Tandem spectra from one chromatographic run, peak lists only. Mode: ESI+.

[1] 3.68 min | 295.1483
83.083; 67
95.083; 45
99.082; 76
107.051; 65
111.062; 45
133.063; 61
133.102; 51
138.062; 45
157.089; 41
161.093; 65
172.124; 65
177.050; 47
179.014; 47
179.086; 45
184.104; 41
191.105; 100
202.129; 41
205.119; 71
206.129; 45
213.092; 59
215.059; 43
225.034; 78
228.080; 57
241.103; 43
249.105; 92
251.078; 53
253.092; 61
255.127; 51
259.105; 63
259.161; 47
276.162; 47
277.117; 67
277.222; 57
279.196; 76
280.197; 53
283.082; 49

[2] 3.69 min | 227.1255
95.087; 13
97.055; 16
109.106; 28
111.045; 17
119.091; 16
125.100; 12
127.075; 24
127.115; 17
133.102; 18
145.099; 18
149.059; 19
149.101; 14
149.133; 12
151.112; 13
153.096; 17
163.106; 15
167.144; 11
169.086; 16
169.107; 23
173.134; 15
175.023; 20
175.092; 13
176.079; 19
176.994; 11
181.052; 15
181.119; 15
191.092; 12
191.125; 12
208.090; 17
209.118; 23
209.159; 27
210.153; 16
211.137; 20
216.106; 12
217.076; 17
227.126; 100

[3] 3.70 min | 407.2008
111.083; 9
123.081; 15
127.072; 8
172.101; 8
181.031; 9
181.119; 8
193.090; 9
199.055; 8
205.161; 8
219.114; 8
221.105; 9
222.119; 9
225.079; 12
227.127; 8
235.111; 8
239.997; 8
251.126; 21
252.126; 11
255.009; 8
261.058; 10
265.115; 8
265.146; 9
291.095; 8
293.136; 18
293.175; 12
293.207; 8
294.137; 8
313.081; 9
335.185; 8
362.163; 13
373.189; 15
390.180; 8
391.248; 10
394.108; 8
405.192; 14
407.203; 100

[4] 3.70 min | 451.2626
99.046; 10
112.084; 9
167.067; 10
175.134; 10
195.168; 9
211.120; 9
212.102; 11
219.143; 9
221.025; 9
228.101; 9
252.126; 9
253.136; 13
264.072; 11
266.124; 9
289.036; 11
295.149; 10
313.053; 9
321.092; 9
326.086; 11
330.079; 9
333.169; 10
337.110; 12
347.154; 10
348.674; 11
372.256; 9
375.219; 14
377.203; 13
383.229; 9
407.202; 12
417.213; 9
433.221; 17
433.255; 12
434.157; 11
435.274; 13
449.245; 33
451.264; 100

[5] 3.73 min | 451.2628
95.085; 11
111.072; 11
123.041; 11
124.082; 12
141.126; 10
143.110; 14
149.059; 12
165.095; 12
170.064; 11
188.103; 12
225.073; 10
233.088; 11
233.115; 10
245.138; 17
249.106; 13
249.146; 13
251.129; 14
268.133; 10
299.090; 11
305.151; 10
319.164; 11
349.217; 11
350.204; 11
351.218; 12
354.180; 12
357.121; 11
395.206; 19
405.210; 10
413.216; 12
433.219; 21
433.258; 33
434.262; 12
435.273; 10
449.213; 24
449.254; 38
451.268; 100

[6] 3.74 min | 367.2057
93.074; 12
99.076; 13
104.067; 13
123.042; 25
123.068; 12
127.072; 13
167.062; 13
177.055; 14
177.124; 13
181.082; 17
195.100; 100
195.149; 13
195.243; 13
196.102; 17
197.104; 13
199.099; 13
200.087; 13
202.095; 19
209.163; 13
211.062; 13
211.131; 13
213.089; 13
225.082; 13
228.092; 16
231.139; 13
247.085; 13
267.159; 55
281.041; 13
289.056; 13
319.167; 15
332.187; 13
348.246; 13
350.208; 16
365.194; 57
365.229; 28
367.205; 86

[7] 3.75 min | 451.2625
107.085; 14
123.082; 12
125.077; 12
142.095; 12
165.092; 11
177.060; 11
179.072; 12
181.048; 11
205.084; 11
210.076; 13
227.079; 12
234.110; 11
237.107; 18
261.132; 13
263.098; 11
267.158; 12
268.165; 11
281.127; 16
283.074; 11
287.142; 23
295.147; 17
307.280; 13
335.179; 18
336.189; 14
360.686; 11
365.197; 13
365.684; 11
393.222; 14
395.128; 13
417.269; 12
431.233; 39
433.258; 23
435.239; 14
436.250; 13
449.248; 77
451.268; 100

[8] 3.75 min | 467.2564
99.044; 24
114.098; 21
123.079; 18
155.104; 19
159.084; 26
165.093; 21
171.122; 16
177.124; 17
183.090; 21
187.099; 16
196.112; 18
207.096; 26
215.123; 16
221.126; 18
233.078; 18
241.078; 16
246.138; 18
249.008; 18
249.147; 16
259.062; 20
261.109; 17
267.126; 21
275.130; 20
279.041; 21
289.130; 20
297.058; 20
305.161; 18
324.222; 20
351.173; 31
365.195; 32
389.193; 19
447.268; 42
447.301; 17
448.156; 17
465.245; 87
467.259; 100

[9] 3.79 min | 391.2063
93.070; 11
99.040; 11
107.087; 11
151.075; 13
157.062; 12
164.930; 17
165.052; 12
177.018; 12
178.066; 11
181.020; 13
197.112; 11
213.127; 12
224.091; 11
235.144; 12
236.052; 11
251.121; 20
260.087; 11
260.132; 14
275.177; 12
278.151; 11
279.181; 11
287.072; 12
290.124; 11
291.146; 13
307.077; 13
317.177; 15
337.197; 12
339.284; 12
341.055; 13
349.209; 11
357.252; 15
370.057; 11
374.196; 13
385.192; 11
389.197; 15
391.209; 100

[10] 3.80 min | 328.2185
91.053; 28
98.977; 22
99.046; 28
109.100; 26
123.039; 21
127.079; 35
135.076; 28
137.062; 24
142.126; 24
153.094; 24
159.118; 24
163.109; 21
191.144; 22
193.106; 23
194.151; 22
199.136; 25
210.062; 22
212.160; 24
213.112; 25
233.130; 24
236.122; 23
238.103; 24
247.073; 24
247.167; 22
250.144; 25
265.105; 24
267.161; 26
277.182; 24
282.182; 53
295.186; 37
300.106; 24
311.121; 27
316.104; 25
318.104; 25
323.161; 23
328.222; 100

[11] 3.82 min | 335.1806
95.052; 7
96.092; 8
107.073; 7
113.064; 9
133.026; 10
151.114; 6
165.101; 6
176.076; 8
183.108; 8
201.043; 5
205.113; 7
206.996; 5
207.039; 7
207.100; 9
207.143; 6
209.145; 7
214.084; 9
223.094; 9
231.055; 9
237.115; 8
258.058; 8
267.054; 6
267.113; 6
277.152; 6
279.095; 8
280.234; 6
286.829; 6
296.138; 7
311.083; 9
315.142; 6
317.162; 7
325.072; 6
327.172; 8
333.163; 13
333.213; 8
335.182; 100

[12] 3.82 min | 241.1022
95.048; 23
95.085; 22
97.078; 26
110.075; 14
111.080; 22
113.092; 15
113.964; 16
117.091; 21
123.079; 16
125.098; 19
137.095; 16
140.115; 16
151.095; 18
153.089; 11
153.126; 21
161.078; 16
165.093; 14
167.077; 18
169.078; 21
171.065; 24
173.003; 19
177.124; 18
185.137; 23
187.023; 14
189.038; 11
199.052; 18
199.113; 21
203.067; 11
205.150; 16
223.138; 14
228.149; 19
231.097; 32
241.104; 100

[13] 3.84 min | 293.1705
95.073; 19
97.066; 17
99.050; 17
99.080; 17
107.087; 18
125.046; 19
127.063; 20
131.974; 16
133.105; 16
137.104; 18
149.129; 16
155.148; 24
161.131; 24
162.994; 18
163.170; 20
166.080; 24
173.097; 21
183.140; 19
185.043; 18
191.114; 20
207.102; 28
209.113; 33
215.123; 22
217.076; 21
223.111; 24
229.155; 22
237.094; 17
238.094; 22
249.111; 20
249.181; 17
259.166; 20
275.209; 18
277.142; 16
277.180; 30
285.115; 20
293.171; 100

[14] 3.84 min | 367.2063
99.082; 17
119.091; 16
123.070; 15
127.077; 15
131.049; 23
154.096; 17
161.103; 16
165.092; 30
175.111; 25
181.082; 16
182.056; 16
194.096; 16
201.060; 17
209.073; 16
213.107; 20
220.150; 19
228.134; 16
231.118; 16
233.118; 23
234.119; 16
235.109; 19
236.132; 15
258.157; 17
263.124; 19
264.130; 22
267.162; 23
275.201; 16
292.071; 17
304.198; 20
325.169; 15
327.111; 15
349.201; 17
349.239; 16
361.106; 20
365.195; 59
367.207; 100

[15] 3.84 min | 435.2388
125.093; 30
137.088; 16
139.110; 16
185.083; 23
187.099; 20
193.120; 16
197.079; 19
209.113; 26
213.109; 34
214.149; 18
221.076; 17
223.091; 17
225.110; 38
228.038; 17
231.031; 19
233.081; 57
248.114; 23
249.150; 17
251.128; 16
252.094; 17
255.117; 16
261.141; 17
277.133; 15
290.144; 17
291.190; 17
319.167; 16
329.156; 22
349.202; 18
375.251; 16
382.216; 16
383.232; 17
397.215; 31
399.197; 27
417.151; 16
433.222; 53
435.235; 100

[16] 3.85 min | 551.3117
107.091; 16
165.100; 21
175.152; 18
209.076; 16
233.080; 17
249.144; 41
251.159; 17
254.090; 17
255.120; 19
263.166; 17
267.141; 16
267.159; 17
289.124; 16
293.134; 22
295.145; 27
312.092; 16
325.165; 21
338.090; 26
347.058; 16
349.216; 16
351.117; 17
355.125; 16
357.215; 17
381.227; 16
421.286; 16
492.176; 21
494.263; 16
496.133; 18
513.277; 17
530.781; 16
531.298; 22
535.231; 16
536.336; 36
545.201; 17
549.295; 73
551.316; 100

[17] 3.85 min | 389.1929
101.058; 20
139.110; 20
157.082; 24
159.080; 20
167.073; 39
168.081; 22
189.085; 24
190.105; 21
195.057; 20
195.076; 24
234.077; 20
247.070; 35
253.082; 20
267.129; 23
274.094; 24
276.079; 22
279.107; 23
282.080; 22
285.072; 22
289.175; 22
290.097; 25
291.197; 21
294.079; 24
309.178; 20
335.134; 22
339.122; 20
340.128; 37
352.126; 24
357.087; 22
357.126; 31
358.134; 38
369.191; 20
373.233; 20
387.147; 38
387.195; 31
389.193; 100

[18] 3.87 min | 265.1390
105.034; 22
111.116; 23
112.076; 16
121.101; 41
123.044; 17
145.063; 18
147.126; 16
148.077; 24
149.097; 16
153.089; 19
154.121; 19
167.106; 14
172.082; 27
177.087; 21
180.076; 27
183.103; 14
187.129; 15
192.932; 11
193.076; 17
195.071; 18
203.150; 18
205.091; 19
207.100; 16
225.112; 18
228.098; 21
231.055; 22
237.066; 18
241.087; 16
247.105; 21
248.092; 21
248.145; 13
249.109; 16
249.149; 21
257.089; 34
263.117; 18
265.142; 100

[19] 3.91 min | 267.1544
105.069; 8
131.081; 8
133.068; 12
136.997; 8
139.070; 7
153.094; 10
153.126; 8
165.127; 7
185.070; 10
186.136; 7
188.092; 14
191.105; 11
195.127; 11
205.164; 11
207.100; 10
222.146; 12
223.156; 9
224.053; 18
225.097; 8
227.103; 11
231.100; 8
233.115; 10
233.142; 10
235.108; 13
236.104; 11
249.112; 8
249.147; 15
250.163; 7
251.062; 13
251.158; 12
257.029; 8
257.125; 15
259.089; 9
263.073; 9
265.138; 10
267.158; 100

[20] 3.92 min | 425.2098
96.021; 14
101.058; 19
113.060; 15
121.104; 17
122.107; 13
123.044; 13
125.096; 15
145.099; 15
146.104; 14
151.105; 13
155.104; 14
165.091; 13
167.067; 28
167.104; 16
183.105; 15
210.105; 14
225.093; 13
240.161; 13
245.071; 13
255.140; 19
275.120; 16
320.086; 14
321.103; 13
335.174; 18
347.136; 14
351.219; 13
352.213; 18
361.227; 13
372.114; 17
373.241; 14
389.239; 23
409.248; 14
415.145; 16
423.146; 20
423.266; 14
425.216; 100

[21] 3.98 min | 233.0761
93.066; 15
146.043; 16
147.114; 14
162.019; 12
165.052; 9
167.069; 12
184.991; 12
189.164; 11
191.055; 16
196.098; 16
196.123; 15
197.129; 4
197.151; 16
199.068; 9
200.067; 19
202.089; 6
203.055; 8
213.927; 15
215.126; 12
223.090; 14
225.120; 15
233.077; 100

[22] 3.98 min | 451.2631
123.080; 5
143.108; 6
178.995; 5
183.065; 5
183.108; 5
193.084; 5
215.067; 5
225.076; 5
226.115; 5
233.148; 5
234.161; 5
243.121; 5
249.154; 5
251.125; 6
253.148; 5
265.145; 6
267.096; 6
267.155; 6
271.180; 5
279.121; 5
291.159; 6
305.137; 5
310.170; 5
333.128; 8
335.181; 15
349.202; 5
363.208; 6
375.214; 6
391.216; 6
393.217; 9
397.236; 5
433.258; 10
434.253; 5
435.239; 7
449.250; 37
451.265; 100

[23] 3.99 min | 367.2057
99.042; 16
123.039; 12
135.069; 11
138.062; 12
139.076; 13
162.055; 14
167.077; 11
167.110; 13
177.118; 11
205.118; 14
221.114; 14
226.102; 11
229.130; 11
231.088; 13
232.130; 13
251.131; 11
262.117; 17
263.146; 12
267.125; 18
267.155; 13
271.177; 11
283.091; 11
285.112; 11
289.114; 12
289.185; 13
293.150; 11
303.174; 11
320.167; 11
322.177; 13
348.189; 11
349.127; 13
351.267; 11
353.116; 11
365.136; 21
365.189; 25
367.206; 100

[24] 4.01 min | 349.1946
95.085; 16
116.078; 12
121.101; 14
123.043; 13
149.060; 12
163.119; 12
166.088; 16
171.096; 12
181.052; 17
181.084; 24
181.122; 12
183.040; 12
183.098; 17
184.098; 13
185.078; 16
199.147; 13
216.126; 17
219.058; 14
229.118; 13
233.084; 11
240.136; 11
265.115; 11
268.165; 11
271.160; 12
281.074; 12
283.084; 11
294.205; 18
303.119; 21
307.119; 15
324.666; 20
332.144; 12
333.209; 13
339.141; 12
347.150; 12
347.235; 12
349.198; 100

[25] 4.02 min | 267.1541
99.044; 17
99.078; 19
105.031; 26
127.115; 23
133.065; 19
139.115; 17
149.099; 14
151.075; 20
151.114; 13
154.130; 11
155.105; 18
167.100; 15
170.045; 12
173.097; 15
173.116; 15
175.065; 22
178.085; 12
181.111; 21
197.048; 18
201.043; 13
203.061; 13
208.089; 12
223.174; 15
225.100; 15
225.139; 20
231.138; 24
231.164; 10
237.038; 15
248.204; 19
249.147; 29
249.172; 28
250.172; 15
251.162; 13
253.015; 13
258.122; 16
267.154; 100

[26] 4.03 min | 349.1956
105.065; 4
123.117; 3
125.049; 4
139.037; 4
141.090; 4
153.094; 4
155.106; 5
175.073; 3
197.006; 4
207.054; 3
207.140; 4
209.119; 3
211.065; 3
211.088; 3
217.093; 4
217.134; 4
223.126; 3
225.094; 3
242.118; 3
246.095; 4
249.166; 3
251.134; 4
259.086; 4
267.123; 5
273.290; 3
289.168; 4
294.219; 4
297.192; 4
299.107; 3
307.088; 5
327.133; 4
330.173; 4
331.198; 5
333.224; 3
334.205; 4
349.198; 100

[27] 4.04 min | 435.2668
81.057; 6
119.087; 6
123.048; 6
134.977; 6
168.075; 6
169.128; 6
171.089; 6
183.095; 5
187.096; 6
191.070; 6
209.128; 5
210.074; 7
227.043; 6
227.132; 14
239.002; 7
245.136; 6
247.145; 6
251.128; 6
264.127; 7
293.182; 5
303.077; 6
305.137; 6
335.179; 6
336.240; 5
363.205; 5
373.279; 6
377.230; 7
378.201; 5
401.218; 9
417.232; 7
417.261; 9
418.194; 7
419.231; 9
433.217; 7
433.260; 11
435.271; 100

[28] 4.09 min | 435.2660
95.087; 9
129.094; 12
137.095; 8
171.106; 7
177.129; 10
180.073; 9
182.075; 9
185.113; 9
186.095; 7
197.079; 10
213.120; 11
214.108; 10
217.123; 8
227.131; 9
263.144; 8
290.175; 9
317.012; 9
318.154; 9
319.153; 16
333.147; 9
335.184; 13
337.175; 15
347.225; 9
349.176; 8
355.121; 9
377.228; 10
381.150; 9
385.689; 9
389.181; 8
402.223; 11
415.267; 8
417.260; 9
433.091; 9
433.217; 11
433.254; 19
435.271; 100

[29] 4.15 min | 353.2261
91.056; 12
101.098; 9
123.077; 8
123.112; 10
133.100; 9
137.062; 7
173.155; 7
175.068; 9
179.112; 9
191.056; 8
194.196; 6
197.014; 9
205.073; 7
237.158; 10
239.168; 9
243.058; 7
244.164; 8
246.751; 6
254.046; 8
267.122; 6
279.105; 7
281.141; 8
283.105; 9
292.132; 10
295.176; 6
299.217; 9
309.185; 7
314.149; 8
319.107; 9
319.221; 8
320.079; 8
335.119; 9
335.211; 7
342.137; 10
351.215; 33
353.230; 100

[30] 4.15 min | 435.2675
123.041; 7
125.093; 8
161.075; 7
173.092; 8
191.067; 7
209.082; 7
211.099; 7
221.126; 7
226.087; 7
227.061; 9
231.118; 7
234.092; 9
249.115; 7
249.146; 14
253.083; 7
279.121; 8
288.129; 8
291.195; 8
293.131; 7
295.145; 7
295.231; 7
297.143; 10
325.104; 8
335.178; 7
346.205; 8
357.173; 7
367.159; 7
370.096; 7
387.211; 8
401.132; 7
417.111; 7
417.259; 21
418.257; 9
433.249; 23
433.447; 7
435.271; 100

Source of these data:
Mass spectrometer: maXis
Run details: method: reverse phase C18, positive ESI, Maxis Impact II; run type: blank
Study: Lululemon clothes study
Tags: clothes, beauty
